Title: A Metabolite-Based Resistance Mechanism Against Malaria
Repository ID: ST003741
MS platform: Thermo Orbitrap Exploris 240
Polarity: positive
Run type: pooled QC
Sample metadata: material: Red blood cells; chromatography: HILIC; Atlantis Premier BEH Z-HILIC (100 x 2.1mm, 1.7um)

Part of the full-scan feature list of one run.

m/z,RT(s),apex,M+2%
73.9025,739,1.7e5,-
763.0317,739,1.6e5,-
239.1056,739,1.4e5,-
335.0633,739,1.3e5,-
757.3007,739,1.1e5,-
657.3723,739,1.1e5,-
332.5613,739,1.0e5,-
690.5704,739,8.2e4,-
720.0350,739,8.1e4,51
656.8816,740,9.3e4,-
840.9977,740,7.0e4,-
841.3887,741,2.1e5,-
890.6460,741,1.4e5,-
664.1449,741,1.3e5,-
306.1290,741,1.1e5,-
253.0815,741,8.0e4,-
708.0790,741,7.2e4,-
841.2219,741,1.7e5,-
263.0522,741,8.9e4,-
72.0806,742,2.3e5,-
841.2773,742,1.8e5,-
890.5871,742,1.5e5,-
890.8818,742,1.4e5,-
841.5001,742,1.3e5,-
797.2107,742,1.2e5,-
522.2019,742,6.7e4,-
841.6671,742,6.3e4,-
234.0869,742,6.1e4,-
194.1172,743,3.3e5,-
841.4447,743,1.9e5,-
205.1543,743,1.4e5,-
797.3171,743,9.5e4,-
103.1227,743,7.1e4,-
841.5561,744,1.2e5,-
797.2634,744,1.2e5,-
890.4691,744,6.3e4,-
586.3364,745,3.4e5,-
797.1582,745,1.8e5,-
890.8228,745,1.4e5,-
371.0356,745,6.2e4,-
890.9996,746,9.7e4,-
841.3330,747,1.8e5,-
841.1653,747,1.8e5,-
841.1105,747,1.1e5,-
621.8547,747,7.1e4,-
797.3693,747,6.5e4,-
890.5282,748,9.8e4,-
796.8429,750,8.2e4,-
194.1171,752,3.2e5,-
890.7050,752,1.5e5,-
117.1384,752,1.3e5,-
890.9405,753,1.2e5,-
274.1029,754,9.3e4,-
841.6675,755,6.7e4,-
890.7637,757,1.5e5,-
240.1802,758,1.5e5,-
796.9474,759,9.4e4,-
757.3018,759,6.5e4,-
276.1185,761,1.7e5,-
191.0659,762,6.9e4,-
796.9480,764,9.8e4,-
194.1172,765,3.1e5,-
303.8832,765,9.8e4,-
797.0001,766,1.1e5,-
188.1754,767,4.8e5,-
243.1574,767,1.3e5,-
213.0900,767,8.1e4,-
146.1649,771,3.8e5,-
194.1172,772,3.0e5,-
219.1336,772,6.9e4,-
244.1652,773,3.5e5,-
614.6806,775,9.1e4,-
757.2506,775,7.6e4,-
375.3211,779,2.1e5,-
298.0964,779,1.0e5,-
314.0913,779,8.3e4,-
142.0261,780,2.1e5,-
495.1009,780,1.3e5,-
393.3384,780,6.2e4,-
118.0860,781,4.7e5,-
194.1172,781,4.3e5,-
70.0650,781,2.5e5,-
344.0653,781,7.5e4,-
852.3054,781,7.3e4,-
614.3462,782,1.2e5,-
100.1118,783,1.9e5,-
371.2119,783,6.9e4,-
647.2300,783,6.6e4,-
896.4673,783,6.6e4,-
157.1081,784,1.9e5,-
796.9473,784,1.6e5,-
890.8235,784,1.4e5,-
841.6115,784,1.3e5,-
797.2111,784,1.2e5,-
757.3506,784,1.1e5,-
213.0744,784,1.0e5,-
852.1381,784,1.0e5,-
797.3159,784,9.6e4,-
523.1650,784,8.5e4,-
114.0547,784,7.3e4,-
130.0972,785,4.3e5,-
197.1005,785,4.1e5,-
116.0704,785,4.1e5,-
158.0921,785,3.8e5,-
180.1353,785,3.5e5,-
295.0772,785,2.7e5,-
567.1653,785,1.4e5,-
891.0002,785,1.3e5,-
182.1358,785,1.1e5,-
355.2502,785,1.0e5,-
841.1096,785,9.5e4,-
469.1885,785,9.4e4,-
757.2003,785,9.2e4,-
840.4971,785,8.9e4,-
506.9955,785,7.7e4,-
891.2356,785,7.0e4,-
621.3176,785,6.5e4,-
246.1808,785,6.4e4,-
70.0650,786,4.0e5,-
129.1132,786,1.8e5,-
447.2066,786,1.7e5,-
797.0536,786,1.2e5,-
851.9714,786,8.2e4,-
890.5281,786,7.3e4,-
118.0860,787,4.5e5,-
841.3887,787,2.2e5,-
890.5873,787,1.6e5,-
112.0867,787,1.5e5,-
841.5551,787,1.4e5,-
375.2231,787,1.4e5,-
890.7049,787,1.3e5,-
796.8950,787,9.7e4,-
145.1081,787,7.3e4,-
311.0511,787,7.3e4,-
188.1152,787,6.9e4,-
342.6237,787,6.4e4,-
194.1172,788,4.4e5,-
273.1382,788,6.7e4,-
840.3891,788,6.5e4,-
127.0976,789,1.8e5,-
666.1309,791,7.1e4,-
190.9569,792,7.9e4,-
293.9068,792,6.9e4,-
430.8610,793,1.7e5,-
249.0713,793,1.2e5,-
188.9573,793,7.2e4,-
236.9566,794,7.6e4,-
248.0873,794,6.3e4,-
431.0720,795,5.9e5,-
308.0637,795,1.4e5,-
218.9838,795,1.0e5,-
332.8842,795,8.2e4,-
275.9340,796,7.0e4,-
373.9108,797,8.1e4,-
358.0292,798,6.4e4,-
123.0550,799,4.4e5,-
89.0973,802,1.7e5,-
841.0551,803,1.3e5,-
857.5681,803,7.4e4,-
213.0979,804,1.5e5,-
136.1061,804,1.3e5,-
843.9454,804,7.3e4,-
779.5169,804,6.4e4,-
169.0944,805,1.4e5,-
757.6008,807,6.2e4,-
118.0860,808,4.8e5,-
86.0962,808,1.4e5,-
103.1227,808,1.2e5,-
757.4016,808,1.2e5,-
74.0975,809,1.1e5,-
759.3506,811,8.3e4,-
233.1855,811,6.3e4,-
375.3211,812,1.9e5,-
205.1179,812,1.5e5,-
262.1393,812,1.0e5,-
425.1958,812,7.5e4,-
757.5510,812,6.3e4,-
349.2075,815,1.2e5,-
489.1137,816,5.9e5,-
757.4014,818,1.5e5,-
136.0615,818,1.1e5,-
890.4103,818,8.4e4,-
840.3884,818,7.1e4,-
892.1163,818,6.6e4,-
840.3322,818,6.3e4,-
337.1712,819,2.6e5,-
757.0008,819,1.0e5,-
273.0366,819,9.6e4,-
857.4689,819,8.9e4,-
799.4756,820,9.7e4,-
896.2914,820,9.5e4,-
374.3007,820,8.0e4,-
779.6078,820,7.1e4,-
237.0154,820,6.5e4,-
841.9450,820,6.3e4,-
367.0554,820,6.3e4,-
888.1151,820,7.3e4,-
243.0260,820,6.4e4,-
219.0049,821,8.0e4,-
351.2055,823,4.3e5,-
857.6684,823,1.3e5,-
373.0142,823,8.3e4,-
759.3508,823,7.8e4,-
155.0788,823,7.2e4,-
842.9990,823,6.8e4,-
841.6674,824,2.2e5,-
174.1598,824,1.2e5,-
896.4673,824,1.2e5,-
850.3916,824,7.8e4,-
896.7039,824,7.7e4,-
796.1568,824,6.1e4,-
134.0940,825,1.5e5,-
218.2223,825,1.2e5,-
759.5024,825,7.1e4,-
321.1062,825,6.7e4,-
357.2161,826,4.1e5,-
203.2227,826,2.0e5,-
138.1137,826,1.4e5,-
797.4221,826,1.4e5,-
218.1860,826,1.2e5,-
265.1867,826,1.1e5,-
757.0503,826,9.9e4,-
129.1384,826,9.7e4,-
846.9427,826,9.1e4,-
245.2332,826,8.9e4,-
275.0375,826,7.8e4,-
177.0607,826,7.5e4,-
779.7903,826,7.4e4,-
235.0220,826,7.1e4,-
842.3318,826,6.2e4,-
852.1386,826,6.1e4,-
133.0993,827,1.6e5,-
896.6450,827,1.5e5,-
843.7782,827,1.1e5,-
133.1010,827,9.7e4,-
796.3682,827,9.5e4,-
893.2945,827,8.0e4,-
483.1220,827,7.5e4,-
838.0512,827,7.4e4,-
837.8852,827,6.4e4,-
798.3668,827,6.2e4,-
147.1620,827,6.1e4,-
840.2211,827,6.1e4,-
757.2008,828,2.3e5,-
840.4422,828,1.5e5,-
796.3149,828,8.5e4,-
896.5867,828,8.0e4,-
891.9389,828,6.8e4,-
893.1167,828,6.4e4,-
896.4088,828,6.3e4,-
889.7043,830,8.6e4,-
893.4125,830,7.1e4,-
759.7014,830,6.6e4,-
838.8311,830,6.1e4,-
891.7043,831,7.0e4,-
721.2869,832,1.0e5,-
846.7760,832,7.2e4,-
798.4205,833,6.1e4,-
347.1667,834,1.1e5,-
850.2241,834,7.8e4,-
335.1918,837,2.0e5,-
796.0517,837,7.6e4,-
840.3865,838,1.3e5,-
896.7624,838,8.0e4,-
797.8944,838,6.3e4,-
840.1637,839,7.9e4,-
891.8215,839,6.3e4,-
847.1075,840,9.0e4,-
447.0668,841,5.8e5,-
185.0763,841,1.2e5,-
324.0584,841,1.2e5,-
721.4770,841,6.6e4,-
799.8899,841,6.4e4,-
757.5513,842,1.7e5,-
796.5808,842,7.3e4,-
723.3358,842,7.2e4,-
842.1101,842,7.0e4,-
757.0003,843,8.3e4,-
838.9975,843,7.3e4,-
794.6280,843,6.4e4,-
779.6995,843,6.2e4,-
798.0000,844,1.0e5,-
759.2007,844,7.9e4,-
857.1673,845,8.5e4,-
841.8889,845,7.5e4,-
757.1007,846,2.1e5,-
323.0655,846,9.9e4,-
838.1640,846,9.2e4,-
802.1548,846,7.2e4,-
794.7877,846,6.5e4,-
375.3210,847,1.4e5,-
841.9451,847,8.2e4,-
798.9985,847,7.6e4,-
608.0878,848,3.0e5,-
799.1039,849,1.1e5,-
759.4010,849,1.0e5,-
630.0695,849,6.8e4,-
206.0548,849,6.8e4,-
843.9996,850,1.2e5,-
805.6336,850,9.5e4,-
892.1747,850,6.7e4,-
779.3342,850,6.7e4,-
319.1606,851,2.8e5,-
842.6650,851,1.0e5,-
800.2607,851,9.4e4,-
892.2929,851,8.5e4,-
894.1715,851,7.9e4,-
794.0512,851,7.3e4,-
688.5014,851,6.7e4,-
803.4187,851,6.5e4,-
850.5023,851,6.2e4,-
892.0565,852,1.0e5,-
759.2000,852,8.8e4,-
838.8858,853,1.5e5,-
842.2763,853,1.2e5,-
888.2912,853,9.8e4,-
890.0585,853,8.3e4,-
892.8785,853,7.9e4,-
844.1625,853,7.9e4,-
797.6321,853,7.8e4,-
757.0504,854,1.7e5,-
798.8926,854,7.9e4,-
800.0487,854,7.7e4,-
759.6009,855,1.4e5,-
842.1665,855,1.4e5,-
796.2098,855,1.2e5,-
813.1099,855,1.1e5,-
850.4473,855,1.0e5,-
805.6878,855,9.0e4,-
794.1034,855,8.7e4,-
757.6517,855,8.4e4,-
794.8929,855,7.3e4,-
796.4715,855,6.9e4,-
894.2906,856,8.1e4,-
893.4107,856,7.6e4,-
799.9421,856,7.3e4,-
797.5805,856,7.0e4,-
723.3347,856,6.6e4,-
888.7001,856,6.2e4,-
798.5792,856,6.2e4,-
798.2101,857,1.2e5,-
892.1147,857,1.1e5,-
798.3683,857,1.1e5,-
887.9967,857,7.8e4,-
857.7685,857,6.8e4,-
441.1100,857,6.4e4,-
794.7872,857,1.0e5,-
843.3302,857,1.0e5,-
894.0549,857,9.1e4,-
850.0526,857,8.3e4,-
887.9375,857,8.0e4,-
756.2999,857,8.0e4,-
887.2909,857,7.9e4,-
844.7749,857,7.8e4,-
846.6079,857,7.4e4,-
840.1092,857,6.9e4,-
796.4209,858,1.3e5,-
844.6625,858,1.2e5,-
795.5266,858,6.9e4,-
847.1605,858,6.9e4,-
798.4726,858,6.5e4,-
893.8778,859,8.8e4,-
858.3377,859,8.4e4,-
838.4996,859,7.5e4,-
893.7602,859,7.3e4,-
796.6845,859,6.5e4,-
888.2333,860,1.6e5,-
798.1573,860,1.0e5,-
891.4688,860,8.2e4,-
896.8794,860,7.9e4,-
843.7770,861,1.7e5,-
893.5278,861,8.6e4,-
838.1082,861,6.8e4,-
756.5986,861,6.6e4,-
844.7201,862,8.6e4,-
723.1922,862,8.2e4,-
797.8415,862,7.6e4,-
759.3513,863,1.9e5,-
844.6085,863,1.4e5,-
796.2104,863,1.2e5,-
889.5863,863,1.0e5,-
896.8182,863,7.4e4,-
838.3310,863,6.7e4,-
797.7899,863,6.6e4,-
891.2941,864,1.1e5,-
850.2242,864,1.1e5,-
261.0365,864,9.5e4,-
891.7630,864,7.7e4,-
723.3831,864,7.6e4,-
687.0811,864,7.3e4,-
837.1088,864,6.9e4,-
794.9474,864,6.4e4,-
718.0105,865,1.2e5,-
796.1053,865,1.2e5,-
892.2346,865,1.0e5,-
850.5040,865,1.0e5,-
858.1143,865,9.0e4,-
798.0529,865,8.9e4,-
756.6491,865,7.6e4,-
838.6093,865,7.3e4,-
